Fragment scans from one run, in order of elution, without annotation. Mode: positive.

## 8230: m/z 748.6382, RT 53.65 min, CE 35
* 421.3991 -> 323,
* 578.3151 -> 693,
* 620.2023 -> 175,
* 725.6613 -> 1000,
* 730.9379 -> 219,
* 731.6237 -> 123

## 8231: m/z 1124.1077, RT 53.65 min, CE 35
* 778.8402 -> 329,
* 791.9742 -> 136,
* 856.8527 -> 963,
* 892.0831 -> 203,
* 986.0148 -> 1000,
* 1088.9297 -> 648

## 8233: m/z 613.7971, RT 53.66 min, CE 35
* 498.9584 -> 167,
* 568.9947 -> 270,
* 586.8344 -> 1000,
* 588.6014 -> 112,
* 595.3007 -> 308,
* 596.1295 -> 443

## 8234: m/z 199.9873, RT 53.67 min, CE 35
* 92.9854 -> 19,
* 94.9446 -> 24,
* 97.0913 -> 19,
* 100.0787 -> 25,
* 110.0099 -> 25,
* 111.0555 -> 19,
* 121.0544 -> 27,
* 125.8492 -> 21,
* 128.9734 -> 20,
* 158.8386 -> 1000,
* 170.0247 -> 84,
* 172.0372 -> 35,
* 181.9844 -> 112,
* 183.0626 -> 21

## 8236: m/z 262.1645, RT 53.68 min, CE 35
* 145.9950 -> 57,
* 168.0324 -> 75,
* 170.8362 -> 67,
* 191.0376 -> 57,
* 206.2232 -> 40,
* 209.2502 -> 52,
* 215.8715 -> 70,
* 220.9630 -> 152,
* 226.7919 -> 1000,
* 230.9263 -> 81,
* 240.9602 -> 39,
* 243.7848 -> 148,
* 244.7755 -> 330,
* 247.1125 -> 60

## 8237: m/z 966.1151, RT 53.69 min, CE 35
* 670.4067 -> 765,
* 846.0291 -> 242,
* 903.6123 -> 917,
* 928.2774 -> 551,
* 937.2029 -> 1000,
* 946.0381 -> 146

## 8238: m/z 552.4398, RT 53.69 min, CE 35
* 180.9492 -> 303,
* 296.3304 -> 324,
* 345.8883 -> 373,
* 352.2401 -> 195,
* 443.6698 -> 1000,
* 448.1089 -> 170,
* 490.8338 -> 310,
* 492.0963 -> 192,
* 498.9316 -> 233,
* 507.4818 -> 659,
* 510.8539 -> 153,
* 516.3752 -> 130,
* 522.4305 -> 233

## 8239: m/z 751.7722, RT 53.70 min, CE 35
* 198.9010 -> 143,
* 299.9976 -> 779,
* 507.1419 -> 1000

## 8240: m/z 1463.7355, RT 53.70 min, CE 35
* 395.1580 -> 328,
* 551.5742 -> 322,
* 624.7610 -> 246,
* 1087.1064 -> 143,
* 1386.3381 -> 1000

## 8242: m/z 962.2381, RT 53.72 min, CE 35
* 343.1472 -> 937,
* 826.8521 -> 613,
* 855.7067 -> 386,
* 869.7101 -> 413,
* 918.9610 -> 1000,
* 929.8284 -> 760

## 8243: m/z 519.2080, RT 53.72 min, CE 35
* 433.8380 -> 86,
* 473.3533 -> 1000,
* 476.8987 -> 124,
* 492.1440 -> 161

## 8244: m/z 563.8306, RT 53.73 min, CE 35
* 239.0940 -> 148,
* 251.0645 -> 211,
* 276.8093 -> 257,
* 329.9626 -> 458,
* 343.0411 -> 217,
* 430.1878 -> 137,
* 447.7535 -> 377,
* 502.1513 -> 344,
* 503.1137 -> 234,
* 517.9832 -> 267,
* 522.6677 -> 554,
* 528.3187 -> 371,
* 545.1522 -> 1000,
* 545.9424 -> 891

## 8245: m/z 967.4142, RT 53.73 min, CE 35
* 367.9319 -> 278,
* 395.0764 -> 993,
* 423.8644 -> 356,
* 733.7798 -> 425,
* 836.7888 -> 673,
* 879.0720 -> 343,
* 895.5129 -> 1000,
* 948.9902 -> 701

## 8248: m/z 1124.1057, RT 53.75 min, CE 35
* 596.4717 -> 318,
* 746.0624 -> 64,
* 949.8578 -> 74,
* 986.2904 -> 114,
* 1100.9849 -> 1000

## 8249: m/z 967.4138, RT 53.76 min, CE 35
* 436.3032 -> 371,
* 873.0817 -> 506,
* 930.5803 -> 344,
* 938.8643 -> 672,
* 945.6119 -> 904,
* 949.5756 -> 1000,
* 951.9524 -> 479

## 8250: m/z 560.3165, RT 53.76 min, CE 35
* 347.0746 -> 226,
* 395.8971 -> 239,
* 434.8523 -> 508,
* 443.1171 -> 208,
* 454.6914 -> 502,
* 456.2377 -> 383,
* 488.7564 -> 276,
* 514.2333 -> 186,
* 514.8781 -> 281,
* 516.8661 -> 648,
* 540.7636 -> 192,
* 541.9198 -> 721,
* 543.1334 -> 1000,
* 551.3441 -> 271

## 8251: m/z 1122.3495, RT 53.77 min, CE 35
* 654.4515 -> 30,
* 678.2560 -> 62,
* 757.6061 -> 92,
* 778.1342 -> 60,
* 790.1071 -> 153,
* 878.1115 -> 199,
* 879.1143 -> 54,
* 890.2413 -> 294,
* 891.4014 -> 37,
* 989.9778 -> 1000,
* 990.6296 -> 103,
* 991.2906 -> 30,
* 1072.1736 -> 124,
* 1084.3247 -> 67

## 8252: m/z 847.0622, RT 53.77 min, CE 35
* 415.2452 -> 205,
* 483.7999 -> 644,
* 715.9709 -> 446,
* 745.6309 -> 375,
* 800.8853 -> 482,
* 828.0146 -> 1000

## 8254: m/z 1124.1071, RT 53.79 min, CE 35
* 864.3383 -> 158,
* 871.5636 -> 483,
* 1031.6594 -> 1000

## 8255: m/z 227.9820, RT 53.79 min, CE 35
* 129.9791 -> 10,
* 140.9210 -> 12,
* 169.1210 -> 66,
* 186.8741 -> 1000,
* 204.9826 -> 33,
* 209.0220 -> 93,
* 210.0045 -> 82,
* 211.0577 -> 11

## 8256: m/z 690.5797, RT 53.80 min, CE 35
* 241.1740 -> 157,
* 303.3529 -> 197,
* 354.0195 -> 243,
* 416.1692 -> 84,
* 480.7729 -> 973,
* 522.4228 -> 629,
* 580.3984 -> 621,
* 597.3505 -> 89,
* 616.7233 -> 95,
* 636.3494 -> 155,
* 637.9528 -> 107,
* 647.0194 -> 330,
* 654.0605 -> 144,
* 672.1582 -> 1000

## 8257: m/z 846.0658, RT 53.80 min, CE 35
* 251.9460 -> 111,
* 721.3157 -> 626,
* 748.4331 -> 1000,
* 810.3452 -> 204,
* 822.8178 -> 455,
* 827.7232 -> 930

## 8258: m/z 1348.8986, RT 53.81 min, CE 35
* 645.1163 -> 1000

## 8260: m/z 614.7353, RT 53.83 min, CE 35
* 317.9855 -> 108,
* 386.0488 -> 209,
* 397.0392 -> 219,
* 415.4131 -> 123,
* 454.2919 -> 338,
* 510.1123 -> 1000,
* 520.9432 -> 120,
* 535.0445 -> 517,
* 539.8382 -> 120,
* 573.0240 -> 257,
* 578.2450 -> 449,
* 596.0633 -> 350,
* 597.1580 -> 600,
* 597.9293 -> 320

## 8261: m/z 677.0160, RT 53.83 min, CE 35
* 301.0588 -> 176,
* 482.7631 -> 332,
* 526.1879 -> 548,
* 543.3322 -> 489,
* 640.8193 -> 227,
* 658.8768 -> 1000

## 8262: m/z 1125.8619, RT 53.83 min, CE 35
* 631.9922 -> 577,
* 1070.7217 -> 788,
* 1076.4012 -> 1000

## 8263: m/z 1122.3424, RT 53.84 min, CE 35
* 534.2077 -> 122,
* 646.0421 -> 173,
* 666.0753 -> 142,
* 667.3906 -> 64,
* 719.0969 -> 40,
* 778.0394 -> 473,
* 779.3331 -> 389,
* 791.3866 -> 138,
* 857.4828 -> 153,
* 878.1583 -> 352,
* 890.1613 -> 208,
* 891.1826 -> 322,
* 989.8838 -> 1000,
* 991.1805 -> 409

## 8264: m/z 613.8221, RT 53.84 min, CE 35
* 357.1902 -> 95,
* 373.2072 -> 160,
* 457.2701 -> 121,
* 516.4315 -> 387,
* 544.7982 -> 458,
* 551.0168 -> 216,
* 567.6996 -> 257,
* 569.8643 -> 168,
* 577.4614 -> 152,
* 585.6143 -> 418,
* 595.7248 -> 1000

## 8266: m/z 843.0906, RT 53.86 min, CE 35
* 532.9017 -> 279,
* 733.1743 -> 1000,
* 744.8919 -> 237,
* 793.2402 -> 927,
* 797.4712 -> 237

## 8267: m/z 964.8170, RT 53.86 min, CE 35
* 765.6699 -> 446,
* 798.1508 -> 801,
* 882.2731 -> 630,
* 893.4874 -> 446,
* 946.0486 -> 812,
* 947.0925 -> 1000

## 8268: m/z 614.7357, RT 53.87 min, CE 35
* 300.9345 -> 326,
* 323.2856 -> 100,
* 460.0774 -> 357,
* 463.4012 -> 145,
* 518.1577 -> 131,
* 549.5068 -> 153,
* 578.0547 -> 1000,
* 596.3344 -> 288,
* 612.1045 -> 357

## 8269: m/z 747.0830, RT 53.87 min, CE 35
* 271.8838 -> 100,
* 476.9378 -> 276,
* 612.3099 -> 496,
* 615.7127 -> 143,
* 636.7249 -> 334,
* 638.3828 -> 59,
* 642.5005 -> 230,
* 683.6919 -> 504,
* 686.9074 -> 768,
* 695.4728 -> 69,
* 701.3957 -> 297,
* 711.0198 -> 69,
* 728.4650 -> 270,
* 735.5712 -> 1000

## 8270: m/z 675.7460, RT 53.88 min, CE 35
* 253.2649 -> 44,
* 425.4219 -> 213,
* 515.5187 -> 164,
* 518.3255 -> 224,
* 588.6465 -> 1000,
* 628.9052 -> 116,
* 635.8541 -> 84,
* 638.9359 -> 193,
* 639.5627 -> 60,
* 640.4629 -> 64,
* 657.3613 -> 774,
* 658.4205 -> 500

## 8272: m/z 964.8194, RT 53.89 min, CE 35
* 274.2908 -> 51,
* 597.2154 -> 133,
* 836.1669 -> 242,
* 884.3516 -> 151,
* 944.3215 -> 653,
* 947.4748 -> 150,
* 948.1938 -> 1000

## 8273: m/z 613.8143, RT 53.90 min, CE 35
* 421.2208 -> 492,
* 425.1323 -> 452,
* 429.2413 -> 383,
* 499.7272 -> 447,
* 507.1282 -> 182,
* 519.8512 -> 197,
* 542.4861 -> 340,
* 567.4144 -> 614,
* 572.7457 -> 1000,
* 576.9598 -> 590,
* 577.8874 -> 731,
* 587.1707 -> 170,
* 595.1266 -> 398,
* 596.4968 -> 477

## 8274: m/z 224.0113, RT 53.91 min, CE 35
* 146.9195 -> 21,
* 164.1680 -> 26,
* 179.8557 -> 29,
* 182.9624 -> 1000,
* 188.2318 -> 19,
* 206.0113 -> 31,
* 207.2012 -> 373

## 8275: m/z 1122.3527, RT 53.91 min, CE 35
* 560.8877 -> 34,
* 600.6805 -> 34,
* 658.0853 -> 45,
* 746.1159 -> 91,
* 766.2498 -> 55,
* 769.1284 -> 47,
* 777.7524 -> 53,
* 778.7959 -> 139,
* 843.3308 -> 58,
* 877.9921 -> 133,
* 890.1342 -> 86,
* 990.0903 -> 1000,
* 1022.8649 -> 56,
* 1070.6060 -> 237

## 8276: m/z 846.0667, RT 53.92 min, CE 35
* 328.4057 -> 171,
* 808.0508 -> 596,
* 823.5563 -> 274,
* 837.8345 -> 1000

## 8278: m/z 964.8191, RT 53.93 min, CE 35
* 449.3061 -> 234,
* 873.8723 -> 376,
* 914.1066 -> 791,
* 917.9532 -> 83,
* 928.9198 -> 632,
* 934.0684 -> 226,
* 946.6646 -> 206,
* 955.6248 -> 1000,
* 962.0393 -> 151

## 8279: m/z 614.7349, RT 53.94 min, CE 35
* 254.9314 -> 43,
* 352.9081 -> 200,
* 357.3198 -> 170,
* 526.2012 -> 87,
* 570.2745 -> 231,
* 578.7443 -> 145,
* 591.1330 -> 196,
* 596.5709 -> 1000,
* 605.3892 -> 126

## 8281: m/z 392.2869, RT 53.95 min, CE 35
* 148.9604 -> 1000,
* 166.9858 -> 265,
* 193.0911 -> 143,
* 278.7621 -> 402,
* 280.1499 -> 390,
* 304.6851 -> 147,
* 329.2003 -> 98,
* 342.9129 -> 185,
* 351.8474 -> 215,
* 355.1122 -> 145,
* 357.3577 -> 192,
* 363.9738 -> 149,
* 374.1535 -> 227,
* 375.0197 -> 243

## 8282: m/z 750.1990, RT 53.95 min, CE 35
* 336.8151 -> 129,
* 414.3431 -> 210,
* 423.2153 -> 315,
* 462.0136 -> 734,
* 489.2147 -> 241,
* 692.0773 -> 443,
* 704.1906 -> 136,
* 706.4329 -> 286,
* 711.8766 -> 410,
* 729.4023 -> 104,
* 731.5366 -> 1000,
* 734.8762 -> 241,
* 737.0270 -> 700,
* 747.7141 -> 442

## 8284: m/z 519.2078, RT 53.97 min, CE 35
* 256.7296 -> 302,
* 261.0931 -> 583,
* 271.0535 -> 167,
* 281.3116 -> 126,
* 371.1862 -> 421,
* 393.1869 -> 180,
* 431.1944 -> 532,
* 465.3547 -> 134,
* 467.9011 -> 300,
* 473.0816 -> 836,
* 474.7401 -> 677,
* 477.9114 -> 293,
* 483.2792 -> 160,
* 501.0800 -> 1000

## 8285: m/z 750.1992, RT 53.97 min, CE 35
* 252.0206 -> 318,
* 447.4609 -> 305,
* 456.9566 -> 248,
* 521.6906 -> 248,
* 614.8734 -> 305,
* 664.7450 -> 442,
* 696.1454 -> 330,
* 703.9474 -> 580,
* 706.8331 -> 374,
* 711.5455 -> 361,
* 723.2659 -> 604,
* 731.5710 -> 1000,
* 732.6484 -> 438,
* 734.6053 -> 238

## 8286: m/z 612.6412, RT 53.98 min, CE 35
* 354.9408 -> 215,
* 356.3410 -> 184,
* 470.3409 -> 68,
* 475.4204 -> 86,
* 482.8290 -> 154,
* 533.2168 -> 96,
* 551.4438 -> 312,
* 558.0217 -> 289,
* 564.0224 -> 68,
* 571.2390 -> 112,
* 577.0742 -> 216,
* 594.1888 -> 1000,
* 595.2550 -> 32,
* 604.1201 -> 598

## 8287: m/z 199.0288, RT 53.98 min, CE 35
* 69.0382 -> 119,
* 83.0162 -> 166,
* 84.0355 -> 99,
* 94.9950 -> 251,
* 97.0067 -> 358,
* 106.9578 -> 185,
* 114.0753 -> 160,
* 121.0330 -> 176,
* 124.9919 -> 106,
* 135.0978 -> 129,
* 156.0959 -> 168,
* 158.0260 -> 663,
* 163.1497 -> 141,
* 181.1682 -> 1000

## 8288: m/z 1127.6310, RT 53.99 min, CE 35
* 1046.1246 -> 303,
* 1053.5886 -> 409,
* 1090.0920 -> 1000

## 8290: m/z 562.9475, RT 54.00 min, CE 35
* 328.6754 -> 711,
* 476.9958 -> 326,
* 482.1806 -> 196,
* 484.1120 -> 210,
* 501.9612 -> 260,
* 505.0490 -> 979,
* 517.2812 -> 698,
* 520.1896 -> 188,
* 525.8864 -> 999,
* 527.2231 -> 434,
* 534.8006 -> 562,
* 539.1004 -> 304,
* 544.5731 -> 194,
* 545.3240 -> 1000

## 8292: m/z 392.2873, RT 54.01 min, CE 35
* 148.9865 -> 1000,
* 150.0205 -> 191,
* 166.9062 -> 306,
* 167.9676 -> 130,
* 261.2289 -> 187,
* 261.8768 -> 251,
* 274.9674 -> 154,
* 278.7870 -> 354,
* 279.9195 -> 657,
* 312.2932 -> 190,
* 328.9296 -> 128,
* 343.0806 -> 372,
* 362.8907 -> 119,
* 374.3752 -> 600

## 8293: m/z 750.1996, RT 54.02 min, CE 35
* 545.6264 -> 658,
* 686.8638 -> 793,
* 731.6458 -> 1000,
* 736.3012 -> 118

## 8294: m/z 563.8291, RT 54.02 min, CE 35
* 337.2625 -> 232,
* 438.2719 -> 421,
* 463.4031 -> 305,
* 476.9374 -> 469,
* 499.8854 -> 268,
* 501.1148 -> 241,
* 527.1314 -> 613,
* 528.4178 -> 883,
* 535.1346 -> 196,
* 544.7429 -> 393,
* 545.9933 -> 304,
* 547.2328 -> 196,
* 552.5193 -> 196,
* 554.8284 -> 1000

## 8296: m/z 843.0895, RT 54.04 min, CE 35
* 569.4202 -> 276,
* 658.4605 -> 1000,
* 788.8383 -> 610,
* 814.3959 -> 772,
* 825.0195 -> 491

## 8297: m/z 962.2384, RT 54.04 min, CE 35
* 670.5538 -> 758,
* 939.1384 -> 121,
* 943.6116 -> 146,
* 948.2585 -> 1000,
* 952.4630 -> 391

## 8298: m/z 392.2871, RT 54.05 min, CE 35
* 125.0714 -> 145,
* 140.9868 -> 259,
* 149.0049 -> 671,
* 150.0166 -> 253,
* 150.9724 -> 176,
* 167.0009 -> 198,
* 168.1482 -> 251,
* 175.1334 -> 332,
* 211.9731 -> 130,
* 250.8947 -> 585,
* 278.7606 -> 1000,
* 280.0689 -> 583,
* 342.9387 -> 133,
* 374.3166 -> 351

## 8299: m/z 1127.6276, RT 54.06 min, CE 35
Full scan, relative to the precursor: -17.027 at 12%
* 407.8910 -> 948,
* 935.7185 -> 262,
* 990.5491 -> 1000,
* 1044.5304 -> 473

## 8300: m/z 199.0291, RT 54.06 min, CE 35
* 69.0866 -> 380,
* 83.0265 -> 264,
* 84.0472 -> 308,
* 92.9863 -> 176,
* 97.0681 -> 417,
* 107.0402 -> 256,
* 108.9131 -> 154,
* 111.0066 -> 127,
* 120.9107 -> 293,
* 134.9385 -> 208,
* 139.0863 -> 148,
* 157.9773 -> 1000,
* 163.1156 -> 302,
* 181.0535 -> 921

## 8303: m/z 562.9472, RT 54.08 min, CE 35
* 384.1605 -> 560,
* 544.5004 -> 1000

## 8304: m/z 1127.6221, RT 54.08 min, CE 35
* 312.7073 -> 1000,
* 796.1807 -> 497,
* 1081.5986 -> 270,
* 1107.1750 -> 370,
* 1118.8953 -> 270

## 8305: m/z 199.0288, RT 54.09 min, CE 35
* 65.0422 -> 71,
* 82.9724 -> 203,
* 109.1240 -> 92,
* 111.0419 -> 134,
* 115.0456 -> 81,
* 121.0851 -> 74,
* 134.8847 -> 207,
* 140.8404 -> 111,
* 150.9371 -> 72,
* 156.9387 -> 141,
* 157.9161 -> 1000,
* 163.1527 -> 329,
* 170.1511 -> 89,
* 181.1300 -> 548

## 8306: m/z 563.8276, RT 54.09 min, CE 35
* 425.3251 -> 135,
* 535.1362 -> 1000,
* 545.5647 -> 379,
* 547.4174 -> 480

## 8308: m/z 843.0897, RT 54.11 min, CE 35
* 441.1716 -> 369,
* 713.1588 -> 570,
* 767.8292 -> 813,
* 805.3649 -> 221,
* 807.8550 -> 365,
* 824.7582 -> 1000

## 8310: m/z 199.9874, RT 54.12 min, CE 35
* 73.9334 -> 12,
* 86.9266 -> 13,
* 100.1240 -> 12,
* 109.0067 -> 17,
* 126.1233 -> 16,
* 143.1525 -> 22,
* 158.9688 -> 1000,
* 176.8961 -> 22,
* 182.1252 -> 66,
* 183.0590 -> 32,
* 187.9327 -> 23

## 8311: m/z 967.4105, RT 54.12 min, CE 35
* 280.2667 -> 395,
* 648.5721 -> 1000,
* 731.3221 -> 917,
* 786.8559 -> 640,
* 807.5507 -> 210,
* 853.0305 -> 361,
* 885.3830 -> 471,
* 921.0762 -> 390,
* 948.5364 -> 689,
* 949.3118 -> 287,
* 950.8560 -> 101,
* 963.1564 -> 84

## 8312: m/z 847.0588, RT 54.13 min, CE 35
* 307.1596 -> 333,
* 516.5422 -> 76,
* 645.6191 -> 172,
* 674.3169 -> 47,
* 791.7415 -> 103,
* 792.8169 -> 65,
* 809.3040 -> 415,
* 819.0873 -> 292,
* 829.1931 -> 1000

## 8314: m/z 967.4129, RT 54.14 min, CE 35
* 351.8333 -> 115,
* 683.0714 -> 467,
* 799.4019 -> 106,
* 805.5654 -> 123,
* 824.9700 -> 688,
* 923.2673 -> 238,
* 925.5891 -> 472,
* 930.6420 -> 1000,
* 948.3171 -> 395,
* 949.0881 -> 587,
* 949.9404 -> 345

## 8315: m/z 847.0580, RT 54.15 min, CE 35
* 286.8471 -> 485,
* 433.1127 -> 192,
* 545.1876 -> 685,
* 770.7593 -> 589,
* 775.3195 -> 473,
* 785.4588 -> 95,
* 800.6181 -> 61,
* 801.6392 -> 1000,
* 829.1160 -> 61,
* 832.2383 -> 526

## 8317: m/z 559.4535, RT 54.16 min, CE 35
* 327.3331 -> 385,
* 330.0594 -> 294,
* 340.1246 -> 559,
* 396.8628 -> 1000,
* 507.8815 -> 397,
* 541.3200 -> 750,
* 557.1505 -> 569

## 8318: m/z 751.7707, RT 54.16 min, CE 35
* 405.2479 -> 531,
* 429.2239 -> 144,
* 715.1456 -> 709,
* 733.3980 -> 998,
* 734.4714 -> 1000

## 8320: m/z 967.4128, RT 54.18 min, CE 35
* 775.1475 -> 273,
* 839.4899 -> 347,
* 930.5406 -> 705,
* 933.8537 -> 1000,
* 949.5666 -> 524,
* 962.3105 -> 379

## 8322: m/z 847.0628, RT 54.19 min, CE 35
* 693.8429 -> 625,
* 801.4517 -> 1000

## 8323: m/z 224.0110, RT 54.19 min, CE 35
* 177.7954 -> 20,
* 179.9715 -> 25,
* 182.9405 -> 1000,
* 207.0547 -> 193,
* 208.1187 -> 27,
* 209.9922 -> 44,
* 221.8398 -> 14

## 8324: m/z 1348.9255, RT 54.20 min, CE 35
* 1180.0896 -> 1000

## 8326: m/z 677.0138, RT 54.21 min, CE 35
* 320.0876 -> 317,
* 478.6608 -> 139,
* 529.4672 -> 741,
* 558.1302 -> 354,
* 572.4113 -> 193,
* 602.8038 -> 472,
* 606.8937 -> 182,
* 623.0219 -> 1000,
* 642.4682 -> 451,
* 649.7389 -> 819,
* 658.8542 -> 182,
* 662.4194 -> 486

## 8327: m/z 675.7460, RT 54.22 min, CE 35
* 332.8852 -> 205,
* 402.9114 -> 251,
* 460.5602 -> 68,
* 578.2532 -> 83,
* 599.9924 -> 74,
* 618.7111 -> 208,
* 629.3278 -> 197,
* 630.2339 -> 185,
* 631.3249 -> 136,
* 639.2359 -> 214,
* 651.4996 -> 173,
* 656.9832 -> 413,
* 658.5511 -> 160,
* 666.6558 -> 1000

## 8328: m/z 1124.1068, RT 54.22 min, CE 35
* 792.0791 -> 750,
* 950.9712 -> 368,
* 992.0291 -> 1000,
* 1018.4014 -> 242,
* 1088.1752 -> 542

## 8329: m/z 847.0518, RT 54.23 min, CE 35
* 368.7050 -> 214,
* 467.0609 -> 100,
* 815.5659 -> 430,
* 829.2687 -> 323,
* 834.4351 -> 1000

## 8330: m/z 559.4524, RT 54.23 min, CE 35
* 266.9193 -> 51,
* 350.9621 -> 71,
* 371.7183 -> 215,
* 376.4655 -> 177,
* 398.2463 -> 77,
* 483.1800 -> 131,
* 535.9789 -> 440,
* 539.0553 -> 1000,
* 541.2949 -> 331

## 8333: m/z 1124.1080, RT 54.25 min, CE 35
* 375.7568 -> 216,
* 521.7680 -> 596,
* 780.0026 -> 948,
* 892.2905 -> 1000,
* 971.6974 -> 488,
* 972.9786 -> 208,
* 990.2693 -> 568,
* 991.2483 -> 358,
* 1056.3752 -> 785,
* 1104.9677 -> 744

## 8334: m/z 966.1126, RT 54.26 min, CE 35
* 612.7549 -> 619,
* 893.3935 -> 1000,
* 902.9319 -> 239,
* 924.8702 -> 488,
* 930.2477 -> 341,
* 948.0753 -> 209,
* 949.0757 -> 318

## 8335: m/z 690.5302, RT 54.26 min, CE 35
* 292.1860 -> 799,
* 322.1432 -> 151,
* 530.6093 -> 1000,
* 574.7795 -> 405,
* 628.5144 -> 521,
* 630.3033 -> 245,
* 636.0062 -> 498,
* 644.0864 -> 307,
* 646.3190 -> 236,
* 648.9684 -> 78,
* 672.0742 -> 331,
* 682.2497 -> 182

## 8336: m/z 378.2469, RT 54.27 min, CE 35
* 144.8544 -> 117,
* 195.0651 -> 93,
* 248.0434 -> 79,
* 288.8557 -> 166,
* 298.8334 -> 100,
* 315.0025 -> 93,
* 319.1912 -> 94,
* 329.1449 -> 144,
* 337.0332 -> 384,
* 343.0847 -> 158,
* 347.7448 -> 110,
* 351.2705 -> 221,
* 360.0089 -> 467,
* 360.9498 -> 1000

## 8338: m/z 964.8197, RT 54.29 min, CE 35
* 297.2227 -> 227,
* 880.2452 -> 1000,
* 928.1345 -> 682,
* 944.1970 -> 135

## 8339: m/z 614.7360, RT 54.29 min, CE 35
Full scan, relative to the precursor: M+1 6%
* 286.8869 -> 91,
* 443.2457 -> 80,
* 481.0222 -> 68,
* 530.8469 -> 51,
* 535.2311 -> 338,
* 541.5669 -> 276,
* 556.8710 -> 1000,
* 561.1602 -> 329,
* 563.5680 -> 234,
* 578.3241 -> 128,
* 579.1481 -> 233,
* 596.1973 -> 258,
* 597.2917 -> 540,
* 606.6042 -> 610

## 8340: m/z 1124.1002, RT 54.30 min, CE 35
* 540.6364 -> 351,
* 655.7048 -> 345,
* 779.0505 -> 1000,
* 944.9391 -> 114,
* 992.5452 -> 306,
* 1091.9115 -> 670

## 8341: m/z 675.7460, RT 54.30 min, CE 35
* 359.0015 -> 107,
* 500.2741 -> 1000,
* 517.3489 -> 98,
* 632.5680 -> 203

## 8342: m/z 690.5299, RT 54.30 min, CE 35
* 464.5065 -> 401,
* 581.3035 -> 701,
* 596.6583 -> 683,
* 599.4014 -> 629,
* 600.9435 -> 1000,
* 604.8594 -> 356,
* 628.1760 -> 757,
* 633.8871 -> 811,
* 635.3360 -> 577,
* 636.9753 -> 552,
* 648.7153 -> 333,
* 651.6221 -> 857,
* 667.3614 -> 979,
* 672.1653 -> 959

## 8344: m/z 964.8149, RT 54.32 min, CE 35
* 454.3515 -> 549,
* 482.2594 -> 103,
* 678.9896 -> 209,
* 893.0513 -> 571,
* 901.1022 -> 1000,
* 919.5148 -> 536,
* 923.2537 -> 323,
* 957.2745 -> 453

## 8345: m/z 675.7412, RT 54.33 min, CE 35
* 303.0941 -> 421,
* 494.4902 -> 264,
* 548.5096 -> 848,
* 551.4684 -> 1000

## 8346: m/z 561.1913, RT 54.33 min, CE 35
* 309.6820 -> 142,
* 405.1414 -> 183,
* 455.0296 -> 190,
* 477.0245 -> 196,
* 489.6874 -> 674,
* 507.1406 -> 644,
* 515.2347 -> 196,
* 518.4223 -> 249,
* 525.2154 -> 201,
* 532.9933 -> 261,
* 538.5632 -> 746,
* 542.7319 -> 1000,
* 543.6848 -> 285,
* 551.9050 -> 908

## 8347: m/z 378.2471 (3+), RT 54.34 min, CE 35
* 121.0782 -> 125,
* 145.0511 -> 311,
* 198.1776 -> 93,
* 235.0497 -> 106,
* 288.9720 -> 570,
* 293.2589 -> 109,
* 311.1732 -> 108,
* 328.9841 -> 273,
* 336.5261 -> 80,
* 342.9687 -> 729,
* 350.0316 -> 118,
* 360.1529 -> 747,
* 360.9670 -> 1000,
* 368.7923 -> 109

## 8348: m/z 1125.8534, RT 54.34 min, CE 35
* 888.6556 -> 57,
* 927.8545 -> 347,
* 1065.3059 -> 49,
* 1116.6860 -> 1000

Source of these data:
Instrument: LTQ-FT (Thermo Fisher Scientific)
This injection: a blank or control run
Project: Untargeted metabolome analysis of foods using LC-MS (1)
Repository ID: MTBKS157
